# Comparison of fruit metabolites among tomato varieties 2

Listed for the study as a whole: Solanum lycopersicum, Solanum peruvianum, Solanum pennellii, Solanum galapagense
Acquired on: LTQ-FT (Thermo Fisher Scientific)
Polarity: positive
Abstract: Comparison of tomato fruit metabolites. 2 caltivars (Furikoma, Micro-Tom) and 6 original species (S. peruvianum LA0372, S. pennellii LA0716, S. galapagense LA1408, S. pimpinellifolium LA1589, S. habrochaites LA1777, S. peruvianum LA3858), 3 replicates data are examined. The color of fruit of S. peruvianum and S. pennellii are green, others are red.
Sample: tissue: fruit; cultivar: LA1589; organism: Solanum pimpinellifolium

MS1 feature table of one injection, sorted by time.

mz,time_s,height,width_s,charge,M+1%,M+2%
224.092,1001,4.7e4,7,-,-,-
706.257,1001,4.5e4,7,-,-,-
953.394,1001,4.3e4,10,1,45,-
507.172,1001,2.1e4,10,-,-,-
431.119,1001,1.4e4,11,-,-,-
673.235,1003,3.1e4,7,-,-,-
953.323,1003,1.3e4,10,-,-,-
224.186,1003,1.1e4,10,-,-,-
329.123,1005,6.1e4,10,-,-,-
626.267,1005,6.0e4,7,1,34,-
609.229,1005,5.4e4,7,-,-,-
346.150,1005,4.0e4,7,-,-,-
142.098,1007,4.7e4,9,-,-,-
236.184,1007,4.5e4,13,-,-,-
249.206,1007,3.2e4,49,-,-,-
1118.724,1007,1.4e4,33,-,-,-
198.185,1007,1.3e4,14,-,-,-
207.159,1007,1.2e4,17,-,-,-
377.042,1010,5.7e4,32,-,-,-
379.039,1010,4.4e4,17,-,-,-
325.149,1010,4.1e4,5,-,-,-
540.612,1010,2.7e4,15,3,87,-
204.087,1010,2.5e4,10,-,-,-
469.354,1010,2.0e4,44,-,-,-
377.108,1012,1.6e4,8,-,-,-
556.157,1013,6.4e4,10,-,-,-
613.171,1013,3.0e4,12,-,-,-
546.248,1013,2.1e4,12,-,-,-
142.098,1015,3.7e4,8,-,-,-
684.221,1015,1.5e4,9,-,-,-
331.096,1015,1.3e4,15,-,-,-
612.209,1015,1.1e4,46,-,-,-
223.370,1015,8.5e3,14,-,-,-
1101.653,1015,7.4e3,13,-,-,-
561.167,1017,4.9e4,7,-,-,-
411.111,1017,4.4e4,13,-,-,-
319.152,1017,4.3e4,7,-,-,-
345.118,1017,3.5e4,7,-,-,-
543.147,1017,3.1e4,7,-,-,-
467.119,1018,7.5e4,9,-,-,-
142.098,1018,5.5e4,21,-,-,-
467.112,1018,1.3e4,7,-,-,-
171.077,1018,1.3e4,45,-,-,-
609.301,1018,8.0e3,19,-,-,-
689.230,1020,8.0e4,7,-,-,-
545.245,1020,5.4e4,8,-,-,-
900.260,1020,4.3e4,9,-,-,-
362.145,1020,3.9e4,10,-,-,-
236.059,1020,2.6e4,9,-,-,-
953.393,1020,2.1e4,7,-,-,-
195.088,1020,1.5e4,24,-,-,-
266.233,1022,2.5e4,39,-,-,-
325.113,1023,7.9e4,8,-,-,-
777.284,1023,5.4e4,7,-,-,-
528.172,1023,1.9e4,7,-,-,-
610.213,1023,1.2e4,66,-,-,-
433.171,1025,6.8e4,7,-,-,-
450.198,1025,6.4e4,7,-,-,-
252.217,1025,1.1e4,48,-,-,-
528.209,1027,3.4e4,7,-,-,-
810.937,1027,1.0e4,8,-,-,-
382.030,1028,9.9e3,45,-,-,-
220.100,1028,8.3e3,12,-,-,-
379.039,1030,4.1e4,10,-,-,-
808.320,1030,2.2e4,10,-,-,-
276.217,1030,1.5e4,8,-,-,-
377.042,1033,4.5e4,12,-,-,-
143.118,1033,2.4e4,15,-,-,-
295.139,1033,2.0e4,7,-,-,-
430.230,1035,5.7e4,7,-,-,-
294.264,1035,2.0e4,10,-,-,-
236.114,1035,8.4e3,25,-,-,-
435.124,1037,3.8e4,8,-,-,-
549.246,1039,5.8e4,8,-,-,-
759.237,1039,2.7e4,12,-,-,-
661.257,1039,2.6e4,8,-,-,-
195.088,1039,1.6e4,10,-,-,-
543.156,1041,6.3e4,8,-,-,-
142.098,1041,4.9e4,17,-,-,-
266.233,1041,2.0e4,21,-,-,-
202.134,1043,6.1e4,6,-,-,-
308.001,1043,1.5e4,22,-,-,-
377.106,1045,5.0e4,15,-,-,-
327.107,1045,3.1e4,6,-,-,-
540.613,1045,2.6e4,41,-,-,-
810.437,1045,8.0e3,21,-,-,-
344.134,1047,7.3e4,6,-,-,-
487.208,1047,6.4e4,7,-,-,-
389.218,1047,4.9e4,11,-,-,-
161.108,1049,9.3e4,7,-,-,-
327.108,1049,8.2e4,7,1,16,-
719.187,1049,3.3e4,11,-,-,-
613.795,1049,2.0e4,7,-,-,-
487.202,1049,1.4e4,9,-,-,-
1495.789,1049,1.3e4,17,-,-,-
173.129,1049,9.4e3,15,-,-,-
435.123,1051,4.1e4,9,-,-,-
578.228,1051,2.2e4,7,-,-,-
695.829,1051,1.6e4,13,-,-,-
612.208,1051,7.8e3,11,-,-,-
377.042,1052,4.2e4,18,1,17,-
651.215,1056,7.2e4,7,-,-,-
579.229,1056,6.9e4,7,-,-,-
266.103,1056,2.8e4,7,-,-,-
207.159,1056,1.4e4,41,-,-,-
406.165,1058,4.8e4,29,-,-,-
143.118,1060,2.4e4,18,-,-,-
623.318,1062,6.0e4,9,2,74,-
325.114,1062,5.1e4,14,-,-,-
534.279,1062,3.8e4,7,-,-,-
1066.553,1062,3.4e4,9,-,-,-
857.421,1062,2.4e4,7,-,-,-
742.198,1065,7.4e4,9,-,-,-
345.118,1065,6.5e4,7,-,-,-
362.145,1067,3.3e4,8,-,-,-
411.113,1067,1.8e4,18,-,-,-
413.203,1068,8.4e4,8,-,-,-
699.216,1068,7.4e4,6,-,-,-
825.400,1068,6.7e4,6,-,-,-
217.155,1068,3.8e4,8,-,-,-
381.036,1068,1.8e4,8,-,-,-
1063.296,1070,4.4e4,7,-,-,-
389.218,1070,3.3e4,8,-,-,-
266.233,1070,2.5e4,21,-,-,-
400.161,1070,2.0e4,8,-,-,-
239.212,1070,1.3e4,42,-,-,-
551.120,1070,1.2e4,10,-,-,-
709.200,1072,7.5e4,7,1,29,-
142.098,1072,5.4e4,14,-,-,-
747.156,1072,1.4e4,8,-,-,-
258.568,1072,1.3e4,10,-,-,-
377.042,1073,6.0e4,40,-,-,-
963.381,1073,5.8e4,13,1,53,-
379.039,1073,4.8e4,49,1,15,-
527.307,1073,3.3e4,9,-,-,-
987.467,1073,2.4e4,13,2,106,-
294.264,1073,2.2e4,47,-,-,-
1039.290,1075,7.2e4,6,1,51,-
388.255,1076,2.9e4,6,-,-,-
642.150,1078,7.5e4,6,-,-,-
857.419,1078,4.8e4,8,1,43,-
311.113,1079,7.2e4,8,-,-,-
486.201,1079,3.1e4,6,-,-,-
525.218,1081,8.9e4,7,-,-,-
327.107,1081,3.9e4,12,-,-,-
811.921,1081,2.3e4,24,-,-,-
540.613,1081,2.2e4,35,-,-,-
469.354,1081,2.0e4,22,-,-,-
810.899,1081,1.9e4,23,-,-,-
609.293,1081,1.7e4,28,-,-,-
142.098,1083,4.6e4,17,-,-,-
610.274,1083,1.9e4,27,-,-,-
492.180,1083,1.6e4,11,-,-,-
382.030,1083,1.1e4,18,-,-,-
653.221,1084,4.5e4,8,1,38,88
525.291,1084,2.0e4,6,-,-,-
670.236,1086,3.3e4,8,-,-,-
380.028,1086,2.1e4,56,-,-,-
973.970,1086,1.8e4,10,-,-,-
612.210,1086,1.0e4,15,-,-,-
171.076,1086,9.9e3,17,-,-,-
415.129,1088,2.4e4,10,-,-,-
631.247,1090,7.4e4,8,-,-,-
716.835,1090,5.8e4,6,2,68,-
976.514,1090,4.9e4,6,-,-,-
411.114,1090,2.8e4,10,-,-,-
381.036,1090,1.8e4,23,-,-,-
207.159,1090,9.5e3,23,-,-,-
294.259,1090,8.3e3,13,-,-,-
378.040,1092,2.4e4,20,-,-,-
252.217,1092,1.2e4,12,-,-,-
249.206,1094,3.4e4,65,-,-,-
464.214,1096,7.1e4,9,-,-,-
353.083,1096,4.9e4,7,1,38,-
266.233,1096,2.6e4,30,-,-,-
447.181,1096,1.8e4,7,-,-,-
622.801,1098,5.9e4,5,-,-,-
379.039,1098,4.5e4,31,-,-,-
540.948,1098,2.5e4,15,-,-,-
810.439,1098,1.1e4,20,-,-,-
504.188,1099,2.4e4,11,-,-,-
614.211,1101,6.2e4,7,-,-,-
327.109,1103,3.1e4,7,-,-,-
142.098,1105,6.7e4,20,-,-,-
610.402,1105,4.0e4,8,-,-,-
847.259,1105,3.0e4,18,-,-,-
609.302,1105,1.5e4,18,-,-,-
295.104,1107,4.0e4,13,-,-,-
235.184,1107,1.3e4,25,-,-,-
615.808,1109,8.2e4,8,-,-,-
451.126,1109,7.4e4,11,-,-,-
619.213,1109,6.8e4,13,-,-,-
1228.546,1109,3.4e4,8,-,-,-
614.791,1109,3.3e4,10,-,-,-
632.323,1111,8.8e4,7,-,-,-
542.783,1111,8.8e4,7,-,-,-
142.098,1111,6.9e4,19,-,-,-
325.114,1111,6.0e4,9,-,-,-
195.088,1111,1.5e4,41,-,-,-
464.215,1113,7.7e4,9,-,-,-
143.118,1113,1.6e4,41,-,-,-
355.103,1116,8.9e4,9,-,-,-
447.151,1116,2.5e4,8,-,-,-
373.114,1118,9.3e4,8,-,-,-
341.124,1118,9.1e4,8,-,-,-
445.135,1118,6.3e4,14,-,-,-
483.281,1120,2.7e4,8,-,-,-
469.355,1120,1.9e4,40,-,-,-
381.036,1120,1.7e4,23,-,-,-
379.039,1122,4.7e4,27,-,-,-
597.182,1124,8.8e4,14,1,30,-
142.098,1124,6.3e4,10,-,-,-
236.184,1124,4.4e4,10,-,-,-
266.233,1124,3.0e4,42,-,-,-
224.186,1124,1.2e4,40,-,-,-
612.208,1124,1.0e4,23,-,-,-
377.042,1125,4.8e4,14,-,-,-
376.034,1125,4.4e4,46,-,-,-
1432.665,1125,3.2e4,6,1,91,-
613.796,1125,2.6e4,6,-,-,-
770.433,1125,2.2e4,8,-,-,-
198.185,1125,1.5e4,23,-,-,-
239.212,1125,1.4e4,26,-,-,-
818.414,1125,1.2e4,15,-,-,-
1118.727,1130,1.6e4,19,-,-,-
409.244,1130,1.6e4,26,-,-,-
811.421,1131,7.6e4,41,-,-,-
377.042,1131,4.9e4,18,-,-,-
540.613,1131,3.9e4,39,3,76,-
1101.700,1131,3.4e4,27,1,73,-
359.171,1131,3.1e4,7,-,-,-
376.043,1131,2.7e4,40,-,-,-
378.040,1131,2.6e4,50,-,-,-
611.288,1131,2.5e4,29,-,-,-
380.028,1131,1.9e4,23,-,-,-
810.398,1131,1.9e4,35,2,106,-
716.819,1131,1.4e4,15,-,-,-
810.436,1131,8.2e3,21,2,133,-
609.270,1133,4.9e4,29,1,49,-
635.257,1133,1.3e4,12,-,-,-
379.039,1137,4.8e4,12,-,-,-
401.218,1137,4.0e4,7,-,-,-
285.097,1137,1.7e4,9,-,-,-
171.077,1137,9.9e3,15,-,-,-
324.208,1137,8.0e3,11,-,-,-
595.169,1139,9.0e4,9,-,-,-
743.245,1139,1.8e4,13,-,-,-
281.096,1142,1.7e4,7,-,-,-
279.171,1144,4.0e4,7,-,-,-
379.040,1146,4.3e4,28,-,-,-
845.240,1148,9.0e4,6,-,-,-
142.097,1148,6.9e4,11,-,-,-
683.185,1148,4.0e4,11,-,-,-
499.204,1150,7.5e4,8,-,-,-
1432.592,1150,7.2e4,6,1,80,-
717.322,1150,3.8e4,6,-,-,-
516.231,1150,2.6e4,8,-,-,-
411.109,1150,2.1e4,8,-,-,-
295.103,1150,1.9e4,13,-,-,-
376.046,1150,1.2e4,31,-,-,-
610.214,1150,1.0e4,46,-,-,-
504.180,1151,5.2e4,15,-,-,-
726.344,1153,8.2e4,5,-,-,-
994.531,1153,5.9e4,9,-,-,-
377.042,1153,4.3e4,19,-,-,-
249.207,1155,3.2e4,17,-,-,-
454.130,1157,7.7e4,9,-,-,-
653.833,1161,7.8e4,12,-,-,-
487.169,1161,2.2e4,10,-,-,-
238.072,1161,2.1e4,8,-,-,-
832.456,1163,4.3e4,8,-,-,-
815.424,1168,8.0e4,15,-,-,-
295.103,1168,7.3e4,15,-,-,-
652.394,1168,4.4e4,13,-,-,-
1271.838,1170,9.2e4,9,-,-,-
359.749,1170,8.8e4,9,-,-,-
1108.573,1170,6.3e4,13,-,-,-
610.282,1170,5.5e4,15,-,-,-
380.028,1170,2.6e4,20,-,-,-
539.619,1172,9.2e4,7,-,-,-
814.491,1172,7.4e4,11,-,-,-
814.421,1172,6.8e4,13,-,-,-
457.148,1172,6.0e4,11,-,-,-
814.534,1172,4.0e4,11,-,-,-
379.040,1179,3.4e4,8,-,-,-
976.904,1181,6.9e4,11,2,92,-
550.216,1181,6.4e4,7,-,-,-
580.151,1181,1.7e4,15,-,-,-
339.109,1183,5.4e4,7,-,-,-
727.252,1187,1.5e4,8,-,-,-
534.775,1189,4.1e4,8,-,-,-
249.206,1191,3.5e4,24,-,-,-
551.131,1191,2.5e4,10,-,-,-
381.036,1191,2.4e4,47,-,-,-
594.404,1195,8.2e4,13,-,-,-
1050.555,1195,6.4e4,9,-,-,-
377.042,1195,4.6e4,26,-,-,-
252.217,1195,7.1e3,11,-,-,-
142.098,1198,7.4e4,47,-,-,-
224.186,1198,1.4e4,12,-,-,-
143.118,1198,1.3e4,17,-,-,-
198.184,1198,5.3e3,12,-,-,-
534.279,1200,6.0e4,8,-,-,-
535.277,1201,8.2e4,7,-,-,-
376.043,1201,2.1e4,26,-,-,-
309.999,1201,7.9e3,19,-,-,-
473.196,1203,5.6e4,8,-,-,-
249.206,1203,2.6e4,7,-,-,-
611.121,1205,2.3e4,10,-,-,-
1495.796,1205,1.8e4,10,-,-,-
594.391,1207,4.8e4,5,1,27,-
594.402,1207,4.7e4,13,-,-,-
537.126,1207,3.6e4,23,-,-,-
1207.345,1208,8.1e4,8,-,-,-
595.408,1208,4.9e4,6,-,-,-
525.770,1208,3.6e4,6,-,-,-
1209.352,1208,2.4e4,10,-,-,-
243.117,1211,6.0e4,10,-,-,-
610.214,1211,1.1e4,38,-,-,-
379.039,1213,5.1e4,27,-,-,-
411.114,1213,4.0e4,8,-,-,-
489.161,1213,2.9e4,8,-,-,-
435.124,1213,2.6e4,6,-,-,-
811.401,1213,7.0e3,19,-,-,-
550.214,1216,5.9e4,7,-,-,-
377.042,1216,4.5e4,18,-,-,-
347.170,1216,4.0e4,10,-,-,-
533.178,1216,2.1e4,7,-,-,-
234.116,1216,1.7e4,7,-,-,-
715.339,1218,4.1e4,9,-,-,-
395.192,1218,2.6e4,7,-,-,-
308.001,1218,1.3e4,25,-,-,-
599.198,1218,1.2e4,8,-,-,-
143.118,1218,9.8e3,36,-,-,-
609.302,1218,7.9e3,18,-,-,-
198.185,1220,1.7e4,23,-,-,-
249.206,1221,3.1e4,53,-,-,-
195.088,1221,1.5e4,17,-,-,-
445.171,1223,3.0e4,7,-,-,-
376.043,1223,2.4e4,35,-,-,-
382.029,1223,1.1e4,12,-,-,-
239.212,1225,1.2e4,34,-,-,-
810.436,1225,6.4e3,21,-,-,-
337.092,1227,1.8e4,11,-,-,-
266.233,1228,2.6e4,25,-,-,-
324.208,1228,1.0e4,20,-,-,-
377.042,1230,5.7e4,18,-,-,-
435.124,1230,2.3e4,9,-,-,-
590.189,1230,1.7e4,9,-,-,-
810.883,1230,9.7e3,27,-,-,-
1119.732,1232,1.1e4,20,-,-,-
379.039,1234,4.8e4,25,-,-,-
540.613,1234,3.9e4,31,-,-,-
666.387,1234,3.3e4,6,-,-,-
810.398,1234,1.9e4,33,-,-,-
612.210,1234,1.3e4,38,-,-,-
142.098,1236,6.4e4,20,-,-,-
490.223,1238,4.6e4,7,-,-,-
316.119,1238,2.8e4,7,-,-,-
294.264,1238,1.6e4,77,-,-,-
810.382,1238,1.1e4,11,-,-,-
811.402,1239,1.2e4,9,-,-,-
236.182,1239,7.1e3,17,-,-,-
619.210,1241,2.7e4,9,-,-,-
308.001,1241,8.9e3,13,-,-,-
636.413,1243,6.1e4,7,-,-,-
839.338,1243,2.1e4,17,-,-,-
462.170,1243,2.0e4,7,-,-,-
451.118,1245,8.6e4,9,-,-,-
325.113,1245,6.6e4,6,-,-,-
224.186,1245,1.3e4,77,-,-,-
379.039,1247,5.3e4,11,-,-,-
506.224,1247,5.3e4,7,-,-,-
377.042,1247,5.1e4,22,-,-,-
685.199,1247,4.8e4,9,-,-,-
420.131,1247,3.2e4,11,-,-,-
198.185,1247,1.1e4,15,-,-,-
142.098,1249,6.7e4,15,-,-,-
492.187,1250,6.6e4,7,-,-,-
273.076,1250,4.0e4,10,-,-,-
810.940,1250,8.9e3,23,-,-,-
581.141,1252,2.9e4,7,-,-,-
702.187,1252,2.7e4,8,-,-,-
609.293,1252,1.8e4,49,-,-,-
198.185,1252,1.3e4,25,-,-,-
469.355,1254,2.1e4,50,-,-,-
142.098,1254,8.8e3,13,-,-,-
309.998,1254,7.9e3,13,-,-,-
379.039,1255,4.7e4,13,-,-,-
195.088,1255,1.6e4,29,-,-,-
380.028,1255,1.6e4,59,-,-,-
378.031,1257,4.8e4,124,-,-,-
666.387,1257,4.2e4,6,-,-,-
562.273,1257,3.3e4,6,-,-,-
842.318,1257,2.3e4,14,-,-,-
143.118,1257,1.3e4,26,-,-,-
683.184,1258,6.4e4,6,-,-,-
351.202,1258,3.4e4,6,-,-,-
376.043,1260,2.3e4,28,-,-,-
492.189,1263,6.0e4,8,-,-,-
